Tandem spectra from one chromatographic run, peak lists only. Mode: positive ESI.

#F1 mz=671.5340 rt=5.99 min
vs (>50%): [271.0680 / 533.3838 / 592.5268]
s (15-50%): [133.0876 / 184.0764 / 239.0369 / 248.1262 / 284.0865 / 309.1455 / 335.2165 / 349.1712 / 468.1686 / 489.3562 / 571.3887 / 582.4213 / 585.4073 / 613.3524 / 636.2899]

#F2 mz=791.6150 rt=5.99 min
vs (>50%): [117.0856 / 184.0744 / 535.2864 / 791.6131]
s (15-50%): [71.0896 / 87.0441 / 89.0541 / 89.0654 / 133.0854 / 488.2305 / 511.2863 / 512.2900 / 536.2924 / 615.5043 / 616.5123]
m (4-15%): [104.1030 / 133.0925 / 434.1446]

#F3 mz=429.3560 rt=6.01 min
vs (>50%): [165.0917]
s (15-50%): [205.1238 / 401.3407]
m (4-15%): [137.0954 / 149.0956 / 163.1131 / 166.0944 / 175.1104 / 177.0910 / 191.1067 / 201.1270 / 215.1292 / 219.1349 / 303.2304 / 411.3648]
w (<4%): [123.1175 / 179.1089 / 247.1685]

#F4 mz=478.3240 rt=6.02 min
vs (>50%): [478.3297]
m (4-15%): [315.2310 / 339.2918 / 419.2538]
w (<4%): [124.9977 / 163.0140 / 267.1084 / 308.2891 / 313.2031 / 339.8389 / 340.2941 / 360.2606 / 419.3586 / 420.2706 / 435.2806 / 437.2144 / 462.3178 / 463.2773]

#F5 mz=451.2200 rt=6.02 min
vs (>50%): [185.0193 / 195.0960 / 335.2166 / 413.2640 / 435.3350]
s (15-50%): [81.0730 / 121.1010 / 155.0692 / 183.1119 / 258.1484 / 296.2635 / 336.2037 / 351.1543 / 397.2937 / 411.2318 / 434.2968 / 435.2583 / 435.3074]

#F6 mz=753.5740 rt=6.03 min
vs (>50%): [184.0706 / 615.4999]
s (15-50%): [124.9958 / 149.0580 / 293.2242 / 318.2378 / 595.4699 / 613.4793 / 719.3297]
m (4-15%): [182.0323 / 337.2745 / 373.1596 / 385.1832 / 458.1609 / 469.7996 / 614.4872 / 694.4518 / 735.4474]

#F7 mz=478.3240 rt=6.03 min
vs (>50%): [478.3272]
m (4-15%): [301.2040 / 308.2971 / 315.2302 / 319.2256 / 332.1861 / 339.2874 / 351.1829 / 355.4103]
w (<4%): [119.0886 / 164.0184 / 309.0813 / 313.2139 / 315.1979 / 419.2569 / 422.2250 / 436.1808 / 463.2986]

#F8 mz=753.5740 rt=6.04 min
vs (>50%): [613.4885 / 615.4986]
s (15-50%): [177.1102 / 184.0738 / 278.2140 / 529.2421]
m (4-15%): [99.0799 / 119.0849 / 260.2142 / 262.2573 / 271.2120 / 271.9878 / 277.2166 / 304.2661 / 526.1260 / 537.3301 / 614.4906 / 735.3018]

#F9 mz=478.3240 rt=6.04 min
vs (>50%): [478.3269]
s (15-50%): [315.2323]
m (4-15%): [250.1545 / 294.2435 / 313.2150 / 319.2237 / 339.2877 / 361.2785 / 419.2472 / 440.2344]
w (<4%): [86.0996 / 119.0860 / 290.2478 / 434.2697 / 437.2855 / 438.3606 / 449.1811 / 461.2779]

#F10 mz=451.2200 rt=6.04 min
vs (>50%): [133.1012 / 193.1428 / 223.1724 / 263.1262 / 369.1530]
s (15-50%): [119.0850 / 151.0760 / 199.1104 / 203.1123 / 217.0816 / 240.1483 / 281.1920 / 306.1141 / 310.1838 / 345.9889 / 361.0295 / 370.1555 / 409.2509]

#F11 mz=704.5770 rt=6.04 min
vs (>50%): [184.0727]
s (15-50%): [202.0776 / 272.1848 / 294.1548 / 355.1771 / 362.1361 / 603.1328 / 690.0649]
m (4-15%): [73.0333 / 232.2150 / 350.1436 / 351.1419 / 391.1837 / 417.9984 / 513.3348 / 516.1141 / 685.3419 / 687.4803]

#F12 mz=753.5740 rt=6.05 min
vs (>50%): [615.5079]
s (15-50%): [184.0733 / 233.1900 / 277.2161 / 613.4908]
m (4-15%): [119.0528 / 154.1281 / 173.0940 / 175.0102 / 191.1817 / 227.1247 / 261.2210 / 262.2539 / 278.2126 / 597.4766 / 613.4625 / 615.4700 / 736.4648]

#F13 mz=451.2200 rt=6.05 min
vs (>50%): [83.0503 / 214.1057 / 272.1993 / 278.2539 / 347.3432 / 367.2446 / 411.2105 / 432.2564 / 432.3647 / 433.2894 / 435.2569 / 435.3102]
s (15-50%): [201.1247 / 258.1894 / 303.1453 / 307.2268 / 327.1368 / 370.1615]

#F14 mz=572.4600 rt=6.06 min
vs (>50%): [89.0609 / 133.0876 / 555.4089]
s (15-50%): [85.1023 / 177.1120 / 185.0109 / 411.2038 / 412.2112 / 415.2517 / 556.4193]
m (4-15%): [71.0858 / 117.0903 / 229.2202 / 335.1643 / 371.2296 / 413.2059 / 414.2119 / 535.6757]

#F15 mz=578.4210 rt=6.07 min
vs (>50%): [577.3933 / 578.3960]
w (<4%): [577.5427]

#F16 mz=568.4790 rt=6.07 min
vs (>50%): [368.3528]
s (15-50%): [369.3554]
m (4-15%): [123.1168 / 311.2949]
w (<4%): [394.3670]

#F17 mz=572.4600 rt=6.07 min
vs (>50%): [133.0859 / 177.1168 / 335.1669 / 371.3565 / 411.2022 / 412.2090 / 555.2216 / 555.3964]
s (15-50%): [89.0607 / 192.9882 / 295.3237 / 366.2183 / 413.2007 / 414.2047 / 525.2722 / 527.2762 / 555.2859 / 556.4050]

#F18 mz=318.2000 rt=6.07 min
vs (>50%): [67.0560 / 81.0719 / 135.1177 / 147.0831 / 257.2413 / 275.1089 / 277.0344 / 279.0239 / 279.0947 / 301.2119]
s (15-50%): [180.9906]

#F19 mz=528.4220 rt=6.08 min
vs (>50%): [89.0606 / 133.0857 / 511.3825]
s (15-50%): [71.0868 / 85.1043 / 177.1129 / 371.2220 / 481.2438 / 512.3895]
m (4-15%): [119.0876 / 131.0640 / 221.1402 / 229.2134 / 239.1477 / 327.1968 / 456.1658 / 482.2452 / 483.2307]

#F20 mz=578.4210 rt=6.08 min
vs (>50%): [477.2364]
s (15-50%): [95.0845 / 107.0853 / 193.0179 / 256.9410 / 279.1754 / 303.2341 / 309.0178 / 322.2772 / 333.2041 / 340.2932 / 361.0010 / 408.2054 / 419.1903 / 514.3483 / 514.4143 / 521.2822 / 573.2488]

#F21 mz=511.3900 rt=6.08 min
vs (>50%): [337.2716]
s (15-50%): [89.0640 / 95.0875 / 120.0862 / 123.1172 / 133.0834 / 171.0083 / 173.0723 / 173.1347 / 177.1108 / 241.1499 / 263.2400 / 271.1665 / 360.2552 / 467.2693 / 473.1260 / 494.3186 / 495.3232]

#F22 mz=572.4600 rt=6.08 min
vs (>50%): [133.0875 / 157.9721 / 263.2428 / 276.1047 / 293.1984 / 313.2772 / 339.1291 / 405.0359 / 412.2101 / 413.2213 / 414.1948 / 525.2567 / 553.0098]
s (15-50%): [162.1310 / 213.0471 / 368.1472 / 554.3336 / 560.2711]

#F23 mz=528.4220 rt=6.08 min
vs (>50%): [89.0624 / 511.3829]
s (15-50%): [133.0847 / 177.1124 / 229.2103 / 371.2286 / 481.2382 / 481.2618 / 512.3919]
m (4-15%): [85.1003 / 95.0884 / 263.2550 / 306.1826 / 309.1982 / 438.2247 / 488.3437 / 497.2997 / 514.2232]

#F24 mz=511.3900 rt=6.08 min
vs (>50%): [91.0565 / 167.1419 / 337.2731 / 496.3141]
s (15-50%): [83.0842 / 95.0482 / 113.0260 / 151.1443 / 163.1465 / 181.1542 / 213.0676 / 237.1372 / 359.2593 / 377.2000 / 377.3295 / 378.3804 / 455.0301 / 482.2871]

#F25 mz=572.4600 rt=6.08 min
vs (>50%): [133.0836 / 160.9740 / 164.9889 / 317.2570 / 387.1421 / 411.1899 / 416.0749 / 499.2747 / 527.3290]
s (15-50%): [121.1036 / 231.0540 / 239.0577 / 259.1622 / 353.1799 / 404.2397 / 431.2268 / 473.1666 / 527.3556]

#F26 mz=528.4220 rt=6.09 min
vs (>50%): [481.2343]
s (15-50%): [57.0729 / 89.0599 / 177.1154 / 189.1692 / 227.0485 / 255.0589 / 262.0158 / 333.0178 / 429.2174 / 429.2911 / 430.2184 / 482.2400 / 487.2668 / 500.2931 / 511.1727 / 511.3644 / 511.3866]

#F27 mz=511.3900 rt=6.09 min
vs (>50%): [148.0406 / 212.1095 / 337.2671 / 426.2037 / 476.2394 / 479.2856 / 511.3846]
s (15-50%): [105.0670 / 131.0307 / 159.1148 / 193.1568 / 326.2159 / 331.3990 / 355.1707 / 457.2101 / 473.3352 / 491.2465 / 501.8982]

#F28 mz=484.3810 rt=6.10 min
vs (>50%): [89.0594 / 459.2895 / 467.3489 / 484.3817]
s (15-50%): [177.1143 / 189.0970 / 217.0693 / 225.1606 / 319.2421 / 341.4132 / 403.0552 / 429.1590 / 431.2796 / 433.3207 / 437.2184 / 442.2603 / 467.2606 / 468.3225]

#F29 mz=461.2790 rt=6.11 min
vs (>50%): [133.1045 / 154.1196 / 364.1742 / 373.0466 / 417.3789 / 419.2042 / 442.3426 / 445.3783 / 456.2018]
s (15-50%): [139.0719 / 163.1087 / 251.0429 / 279.0609 / 312.1060 / 347.3469 / 420.1136 / 427.3227 / 429.2471]

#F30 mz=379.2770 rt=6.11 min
vs (>50%): [341.2082]
s (15-50%): [241.1895 / 337.1706 / 339.1627 / 339.1925 / 340.3575 / 341.0930 / 348.3013 / 360.1890 / 361.1454 / 379.2726]
m (4-15%): [89.0564 / 105.0698 / 133.0828 / 213.1653 / 323.1816 / 323.2016 / 337.2127]

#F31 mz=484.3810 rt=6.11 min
vs (>50%): [89.0595 / 221.1588 / 336.2310 / 443.2726]
s (15-50%): [119.0843 / 211.0195 / 315.2383 / 333.2126 / 338.1693 / 346.2216 / 399.0958 / 424.3538 / 438.2166 / 441.2204 / 444.1677 / 444.2692 / 454.4616 / 455.2938]

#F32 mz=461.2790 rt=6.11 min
vs (>50%): [127.0753 / 251.0396 / 308.1102 / 363.1636 / 381.1003 / 421.1725 / 421.2312 / 445.3591]
s (15-50%): [81.0754 / 186.1513 / 275.3351 / 299.1975 / 301.2906 / 307.1130 / 333.2113 / 391.2188 / 417.3689 / 444.3285]

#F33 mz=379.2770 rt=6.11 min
vs (>50%): [341.2073]
s (15-50%): [337.1756 / 339.1769 / 339.1941 / 340.3558 / 342.2100]
m (4-15%): [187.0015 / 189.0435 / 256.1376 / 293.0331 / 309.1875 / 323.1819 / 338.1698 / 339.2155 / 340.2113 / 341.0110 / 341.0845 / 341.1000]

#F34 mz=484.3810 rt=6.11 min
vs (>50%): [181.0262 / 323.1628 / 443.2685 / 484.3742]
s (15-50%): [85.1002 / 109.0996 / 231.0316 / 283.1651 / 294.9670 / 309.3771 / 324.1679 / 431.2735 / 439.2385 / 443.4080 / 445.0543 / 445.2744 / 465.2462 / 467.3520]

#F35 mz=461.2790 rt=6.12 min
vs (>50%): [421.1645 / 421.2349]
s (15-50%): [97.1037 / 105.0723 / 184.0370 / 251.0444 / 297.2066 / 348.2423 / 348.2581 / 366.0025 / 368.0569 / 381.1186 / 417.3724 / 418.3780 / 421.2992 / 427.3490 / 445.3230 / 446.3733]

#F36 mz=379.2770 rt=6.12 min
vs (>50%): [341.2057]
s (15-50%): [339.1816 / 341.0912]
m (4-15%): [112.9911 / 170.9947 / 199.0056 / 251.1878 / 272.1546 / 309.1862 / 323.1811 / 326.1617 / 336.1407 / 337.1615 / 337.1838 / 339.1503 / 340.1938 / 340.3584 / 363.2276]

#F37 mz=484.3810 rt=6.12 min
vs (>50%): [69.0762 / 172.0692 / 323.1658 / 324.1641 / 387.2029 / 399.0718 / 467.2824]
s (15-50%): [153.0002 / 208.0995 / 277.2144 / 431.2573 / 431.2827 / 450.3981 / 453.3310 / 467.3490 / 468.3592 / 469.2856 / 470.2657]

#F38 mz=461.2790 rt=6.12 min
vs (>50%): [421.1555 / 461.2851]
s (15-50%): [328.2116 / 348.2531 / 381.1006 / 424.2498]
m (4-15%): [177.1593 / 271.1729 / 317.2054 / 382.1078 / 395.0345 / 417.3029 / 421.1874 / 421.2452 / 422.1680 / 443.3412 / 445.3581 / 445.3753]

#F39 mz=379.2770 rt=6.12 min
vs (>50%): [341.2090]
s (15-50%): [259.0659 / 323.1730 / 337.1751 / 339.1468 / 339.1875 / 379.2733]
m (4-15%): [170.9979 / 171.1166 / 178.8752 / 208.0432 / 229.0473 / 270.1230 / 325.1780 / 337.1404 / 339.2309 / 341.3672 / 361.2597]

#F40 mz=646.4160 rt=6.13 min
vs (>50%): [351.1477 / 353.1428]
s (15-50%): [352.1503]
m (4-15%): [170.9974 / 184.0730 / 309.0996 / 354.1473 / 355.1423]
w (<4%): [185.0140]

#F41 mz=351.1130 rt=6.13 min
vs (>50%): [170.9901 / 309.1024 / 311.0898 / 334.2375]
s (15-50%): [154.0875 / 156.9796 / 169.0862 / 172.9937 / 207.0293 / 225.1638 / 239.0585 / 281.0683 / 283.0841 / 296.0966 / 297.0951 / 306.2471 / 308.2654 / 311.1115]

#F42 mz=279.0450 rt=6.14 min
vs (>50%): [201.0481]
s (15-50%): [81.0718 / 243.2115 / 245.2284]
m (4-15%): [93.0717 / 105.0750 / 107.0860 / 134.1071 / 135.1190 / 137.1309 / 149.1317 / 150.1312 / 202.0455 / 209.1451 / 260.2117 / 261.2201 / 263.2270 / 264.2415]

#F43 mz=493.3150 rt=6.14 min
vs (>50%): [493.3149]
m (4-15%): [184.0730]
w (<4%): [104.1055 / 104.1131 / 111.1235 / 124.9963 / 329.2127 / 331.2094 / 331.2281 / 334.2215 / 344.9827 / 405.2200 / 433.2385 / 443.1908 / 452.2990 / 474.3797 / 475.3081 / 478.3230]

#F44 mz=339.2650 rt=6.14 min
vs (>50%): [297.2920]
s (15-50%): [245.2274 / 263.2396 / 279.2809 / 280.2658 / 298.2935 / 322.2793]
m (4-15%): [83.0843 / 95.0848 / 137.1373 / 149.1390 / 182.1548 / 281.2686 / 298.2771 / 299.2003 / 299.2990 / 301.0771 / 301.2376]

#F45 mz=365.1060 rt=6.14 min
vs (>50%): [269.1296 / 323.1978 / 325.1940]
s (15-50%): [227.1727 / 243.0973 / 326.1976]
m (4-15%): [137.1371 / 148.0777 / 211.0741 / 213.0676 / 293.2125 / 323.1511 / 323.1744 / 324.2117 / 327.0708 / 327.0907 / 327.1923 / 347.2162]

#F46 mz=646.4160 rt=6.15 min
vs (>50%): [184.0743 / 351.1480]
s (15-50%): [145.0304 / 177.0531 / 334.1650 / 349.1397 / 351.1255 / 352.1518 / 353.1398 / 571.4916 / 629.4022]
m (4-15%): [125.0011 / 184.0269 / 334.2316 / 335.2169 / 353.1608 / 412.2292 / 589.3233]

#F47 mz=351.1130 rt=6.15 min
vs (>50%): [334.2362]
s (15-50%): [154.0877 / 169.0860 / 197.0802 / 306.2426 / 335.2364]
m (4-15%): [119.0860 / 216.1928 / 236.1583 / 236.1691 / 297.1603 / 307.2413 / 309.1018 / 309.1611 / 310.1484 / 324.3210 / 335.3041 / 336.2440]

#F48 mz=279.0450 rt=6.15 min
vs (>50%): [201.0471]
s (15-50%): [245.2222 / 263.2380]
m (4-15%): [81.0698 / 91.0583 / 124.1230 / 133.0982 / 136.1239 / 161.1365 / 163.1475 / 202.0518]

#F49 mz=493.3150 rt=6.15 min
vs (>50%): [184.0733 / 493.3123]
s (15-50%): [248.9460 / 265.2565 / 311.1283 / 376.2919 / 455.3154 / 476.2290 / 478.3065]
m (4-15%): [86.0983 / 104.1117 / 310.7425 / 326.9964 / 331.2278 / 338.1336 / 421.3151 / 443.3446 / 475.2850]

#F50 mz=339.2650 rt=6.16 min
vs (>50%): [297.2910]
s (15-50%): [263.2356 / 279.2809 / 280.2651 / 298.2949]
m (4-15%): [95.0871 / 149.1313 / 189.1653 / 245.2255 / 264.2431 / 281.2695 / 299.2943 / 301.0781 / 322.2675 / 322.2833]
w (<4%): [121.1028 / 301.0632 / 306.0977]

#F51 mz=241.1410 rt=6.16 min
vs (>50%): [173.1277 / 175.1523 / 185.1337 / 199.1488]
s (15-50%): [105.0731 / 107.0890 / 114.9592 / 121.1030 / 131.0884 / 133.0988 / 143.0843 / 147.1189 / 157.1027 / 171.1193 / 186.1331 / 189.1618 / 200.1484 / 213.1652]

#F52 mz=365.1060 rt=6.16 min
vs (>50%): [325.1913]
s (15-50%): [269.1335 / 323.2057 / 323.2262 / 325.2270 / 326.1984]
m (4-15%): [177.1271 / 240.1777 / 267.1476 / 270.1361 / 287.1632 / 292.2253 / 325.1014 / 326.2299 / 327.0689 / 335.1898 / 346.1762 / 347.1739]

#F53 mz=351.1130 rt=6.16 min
vs (>50%): [297.1587 / 336.2864]
s (15-50%): [241.1018 / 298.1585 / 307.2488 / 311.1974 / 312.2033 / 334.2339 / 336.3027]
m (4-15%): [107.0792 / 147.9964 / 169.0861 / 197.0703 / 225.1600 / 292.2329 / 306.2486 / 311.1800 / 334.2624]

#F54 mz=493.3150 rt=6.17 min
vs (>50%): [184.0742]
s (15-50%): [109.1015 / 110.1038 / 112.9989 / 218.9866 / 280.1622 / 313.2826 / 315.2279 / 331.2264 / 336.1471 / 377.1606 / 394.3965 / 415.2163 / 432.3968 / 461.6634 / 475.2339 / 475.3640 / 478.3156]

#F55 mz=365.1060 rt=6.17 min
vs (>50%): [323.2123]
s (15-50%): [95.0860 / 267.1508 / 324.2185 / 327.0768]
m (4-15%): [161.1311 / 247.1228 / 266.9694 / 268.1669 / 269.1326 / 291.1432 / 311.1817 / 324.1862 / 325.2056 / 326.9596 / 327.2342 / 347.1762 / 350.1777]

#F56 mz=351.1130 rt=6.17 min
vs (>50%): [336.2808 / 336.2939]
s (15-50%): [92.0742 / 311.2009 / 335.2441 / 337.2892]
m (4-15%): [83.0823 / 150.9694 / 156.0014 / 170.9926 / 198.0551 / 266.0813 / 299.1762 / 305.2732 / 311.1129 / 333.2835 / 334.2191 / 337.2695]

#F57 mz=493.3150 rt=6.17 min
vs (>50%): [162.1161 / 184.0746 / 331.2068 / 331.2279 / 346.2611]
s (15-50%): [109.0929 / 199.1549 / 233.1855 / 282.2499 / 316.2173 / 431.3157 / 433.2256 / 455.1639 / 455.3125 / 456.2107 / 460.9579 / 477.2992 / 478.3240]

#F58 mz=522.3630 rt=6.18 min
vs (>50%): [184.0731 / 522.3564]
s (15-50%): [104.1070 / 504.3413]
m (4-15%): [86.0983 / 124.9993 / 483.3426 / 505.3488]

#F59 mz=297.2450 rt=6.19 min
vs (>50%): [280.2633]
s (15-50%): [281.2681]
m (4-15%): [81.0710 / 199.0925 / 245.0954 / 245.2271 / 263.2357]
w (<4%): [133.0976 / 241.0635 / 256.2650]

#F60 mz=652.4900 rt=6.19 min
vs (>50%): [170.0074 / 337.1524 / 355.1595 / 634.4413]
s (15-50%): [72.9551 / 158.0127 / 212.0502 / 239.0529 / 335.1562 / 337.1733 / 338.1716 / 353.1418 / 353.1692 / 354.1644 / 354.1811 / 386.3530 / 635.4334 / 636.4401]

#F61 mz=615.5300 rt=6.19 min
vs (>50%): [93.0741 / 105.0698 / 123.1205 / 133.1032 / 135.1191 / 145.1058 / 171.0978 / 177.0541 / 259.2069 / 261.2239 / 277.2171 / 335.2135 / 337.2729 / 340.2914 / 503.3823 / 541.4570 / 598.4984 / 599.5063]

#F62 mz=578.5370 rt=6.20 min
vs (>50%): [322.2728]
s (15-50%): [147.1149 / 163.1381 / 221.1239 / 263.2321 / 318.2506 / 323.2788 / 331.2058 / 538.1860]
m (4-15%): [119.0873 / 190.8713 / 214.1369 / 219.1331 / 220.1324 / 266.0617 / 320.2493 / 340.2763 / 567.2785]

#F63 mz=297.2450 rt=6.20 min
vs (>50%): [280.2640]
s (15-50%): [245.0952 / 253.1901 / 255.1507 / 281.2652]
m (4-15%): [81.0713 / 83.0866 / 95.0871 / 161.1371 / 185.1250 / 199.0840 / 199.0944 / 243.1112 / 246.2368 / 256.2586 / 257.1536 / 281.0524 / 297.2439]

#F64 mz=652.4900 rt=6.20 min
vs (>50%): [184.0753 / 227.1960 / 236.0568 / 337.1587 / 353.1446 / 354.1546 / 354.1743 / 355.1618 / 511.2102 / 650.4547]
s (15-50%): [89.0623 / 149.1338 / 172.9904 / 216.1278 / 283.1329 / 292.2219 / 356.1479 / 358.0797]

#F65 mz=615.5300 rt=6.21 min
vs (>50%): [119.0822 / 277.2250 / 335.2589 / 339.2864 / 523.4536 / 597.5010 / 599.4909]
s (15-50%): [95.0863 / 107.0833 / 121.1028 / 177.0521 / 185.1368 / 249.1375 / 261.2207 / 277.2090 / 279.2285 / 340.2976 / 597.4597]

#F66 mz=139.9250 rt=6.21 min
vs (>50%): [98.9623 / 128.0638]
s (15-50%): [99.0113 / 100.9602 / 115.0540]
m (4-15%): [80.9719]

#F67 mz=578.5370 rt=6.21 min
vs (>50%): [322.2749]
s (15-50%): [81.0721 / 155.0674 / 220.1386 / 303.2365 / 405.2240]
m (4-15%): [129.0487 / 154.1250 / 160.0715 / 201.1114 / 251.0915 / 301.2164 / 307.3203 / 315.0672 / 323.2707 / 406.2289 / 521.2510 / 560.3561]

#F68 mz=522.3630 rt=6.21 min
vs (>50%): [184.0730 / 522.3560]
s (15-50%): [104.1085 / 504.3439]
m (4-15%): [86.0936 / 107.0861 / 125.0008 / 228.9319 / 244.0518 / 353.0806 / 398.1833 / 404.7661 / 480.2730 / 481.3220]
w (<4%): [185.0659 / 352.1778 / 354.1637 / 483.3363]

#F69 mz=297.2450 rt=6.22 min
vs (>50%): [280.2639]
s (15-50%): [281.2655]
w (<4%): [263.2371]

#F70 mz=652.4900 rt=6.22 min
vs (>50%): [339.1596 / 354.1404 / 354.1635 / 355.1471 / 355.1708 / 356.1562 / 484.2911]
s (15-50%): [170.9937 / 184.0775 / 196.0133 / 226.0612 / 323.1262 / 338.1848 / 353.1500 / 354.1977 / 355.1943 / 591.4449 / 599.3216]

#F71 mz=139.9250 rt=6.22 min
vs (>50%): [115.0566]
s (15-50%): [98.9599 / 121.0263]
m (4-15%): [98.9862 / 101.0361 / 116.0636 / 129.0759]

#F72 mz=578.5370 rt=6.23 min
vs (>50%): [220.1310 / 310.1465 / 322.2670 / 322.2833 / 388.2106 / 405.2197]
s (15-50%): [67.0572 / 89.0636 / 128.9741 / 245.2037 / 253.1555 / 323.2794 / 333.1603 / 382.2301 / 436.3016 / 482.2838 / 559.2964 / 564.5336]

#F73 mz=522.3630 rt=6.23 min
vs (>50%): [184.0735]
s (15-50%): [104.1055 / 185.0747 / 350.8776 / 359.2490 / 483.3453 / 485.3577 / 504.3465]
m (4-15%): [138.1227 / 223.1064 / 261.2479 / 270.1752 / 351.2361 / 351.8835 / 355.2060 / 481.2914 / 488.2843 / 505.3469]

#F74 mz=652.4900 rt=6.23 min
vs (>50%): [325.1745]
s (15-50%): [81.0729 / 133.0816 / 149.1320 / 178.9696 / 245.1164 / 267.1498 / 320.2490 / 333.2308 / 335.1621 / 354.1440 / 357.1548 / 357.2075 / 362.2278 / 381.1757 / 502.3735 / 584.2610 / 650.4628]

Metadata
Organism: Lecanicillium psalliotae
Acquired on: Xevo TQ MS
Sample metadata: strain: H35; medium: white rice
Data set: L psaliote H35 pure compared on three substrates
